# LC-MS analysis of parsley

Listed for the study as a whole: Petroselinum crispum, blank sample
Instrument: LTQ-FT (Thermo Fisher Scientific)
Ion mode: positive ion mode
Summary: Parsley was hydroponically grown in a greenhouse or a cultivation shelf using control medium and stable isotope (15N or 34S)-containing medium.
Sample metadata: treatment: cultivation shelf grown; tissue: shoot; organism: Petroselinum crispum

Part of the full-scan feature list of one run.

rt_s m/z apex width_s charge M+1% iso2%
4398 476.2767 1.1e5 18 1 18 -
4398 364.3210 2.3e4 16 1 24 -
4410 254.0894 8.5e4 22 - - -
4420 260.1840 1.6e4 10 - - -
4425 259.1805 1.2e5 23 1 14 -
4425 504.3171 4.1e4 18 1 21 -
4425 325.2375 3.2e4 13 1 15 -
4428 525.2467 1.7e4 20 1 20 -
4433 327.2716 1.8e4 54 - - -
4435 387.1806 2.9e4 21 1 15 -
4435 341.2510 1.6e4 28 - - -
4446 341.2512 1.9e4 22 - - -
4462 327.2719 2.2e4 59 - - -
4478 341.2511 2.1e4 98 - - -
4490 650.2241 3.0e4 16 - - -
4490 671.1534 1.9e4 21 1 38 -
4492 507.6175 4.1e4 15 2 51 -
4492 317.1063 2.7e4 19 1 15 73
4492 633.1975 2.1e4 16 1 34 -
4492 348.1447 1.9e4 20 - - -
4492 645.1520 1.8e4 13 2 73 -
4495 630.1459 9.4e4 13 2 67 -
4495 203.0340 5.9e4 9 - - -
4495 765.2021 3.8e4 15 2 86 -
4495 622.1603 2.7e4 13 2 62 -
4495 484.6263 1.6e4 21 2 59 -
4497 607.1549 1.2e5 19 2 64 -
4497 641.2613 5.3e4 19 1 32 -
4497 355.0582 3.6e4 22 - - -
4497 316.0944 3.0e4 17 - - -
4497 317.1074 2.6e4 8 1 16 77
4497 614.6429 2.5e4 18 - - -
4499 603.1863 1.2e5 17 1 24 -
4499 409.2466 1.6e4 27 - - -
4499 441.9833 1.5e4 31 - - -
4501 843.0916 2.8e4 31 - - -
4501 690.6161 2.2e4 17 - - -
4501 317.0920 2.0e4 22 - - -
4501 552.4939 2.0e4 17 - - -
4501 1127.6275 1.8e4 25 - - -
4501 290.0293 1.5e4 17 - - -
4503 479.1086 4.5e4 27 2 78 -
4503 613.8580 3.0e4 11 - - -
4503 581.5500 2.8e4 29 - - -
4503 526.1664 2.7e4 15 - - -
4503 552.4744 2.6e4 19 - - -
4503 690.5872 2.5e4 10 - - -
4503 649.9665 2.4e4 10 - - -
4503 478.0975 2.2e4 25 2 31 -
4503 288.5487 1.9e4 27 - - -
4503 287.0528 1.7e4 11 - - -
4503 428.0433 1.7e4 36 - - -
4503 736.6231 1.6e4 10 - - -
4505 470.1226 2.8e4 33 2 30 -
4505 311.2219 2.3e4 25 1 27 -
4505 286.0838 2.2e4 29 - - -
4505 602.1327 2.1e4 25 1 24 -
4505 604.2142 1.8e4 15 2 77 -
4505 480.4327 1.6e4 21 - - -
4505 585.1627 1.6e4 17 2 54 -
4506 622.6343 7.7e4 23 1 34 -
4506 479.1113 3.5e4 7 - - -
4506 595.1578 2.9e4 17 1 34 -
4506 285.6512 2.8e4 25 - - -
4506 612.2008 2.8e4 19 2 66 -
4506 611.1321 2.8e4 19 1 31 -
4506 593.6547 2.6e4 23 - - -
4506 581.5676 2.5e4 27 - - -
4506 285.6544 2.1e4 17 - - -
4506 737.1987 1.6e4 25 - - -
4508 600.1172 5.8e4 21 2 64 -
4508 859.2601 4.2e4 14 1 52 -
4508 599.3770 3.7e4 23 1 40 -
4508 477.5956 3.7e4 27 1 18 -
4508 964.8188 3.5e4 27 - - -
4508 517.7154 3.4e4 27 - - -
4508 519.2101 3.3e4 27 1 22 -
4508 962.2374 3.0e4 27 - - -
4508 285.6463 2.9e4 18 - - -
4508 614.7379 2.8e4 27 - - -
4508 562.0705 2.7e4 29 - - -
4508 562.9501 2.7e4 31 - - -
4508 288.5512 2.7e4 11 - - -
4508 747.0842 2.6e4 25 - - -
4508 516.9713 2.6e4 27 - - -
4508 613.8831 2.5e4 19 - - -
4508 967.4135 2.4e4 27 - - -
4508 612.6438 2.4e4 29 - - -
4508 552.4973 2.4e4 7 - - -
4508 288.5463 2.3e4 21 - - -
4508 959.6701 2.2e4 27 - - -
4508 526.1887 2.2e4 11 - - -
4508 560.3194 2.1e4 27 - - -
4508 748.6391 2.1e4 27 - - -
4508 290.0328 2.0e4 21 - - -
4508 600.0998 2.0e4 23 2 74 -
4508 285.6432 2.0e4 19 - - -
4508 480.4257 2.0e4 13 - - -
4508 499.1204 1.9e4 25 2 69 -
4508 673.2178 1.9e4 27 - - -
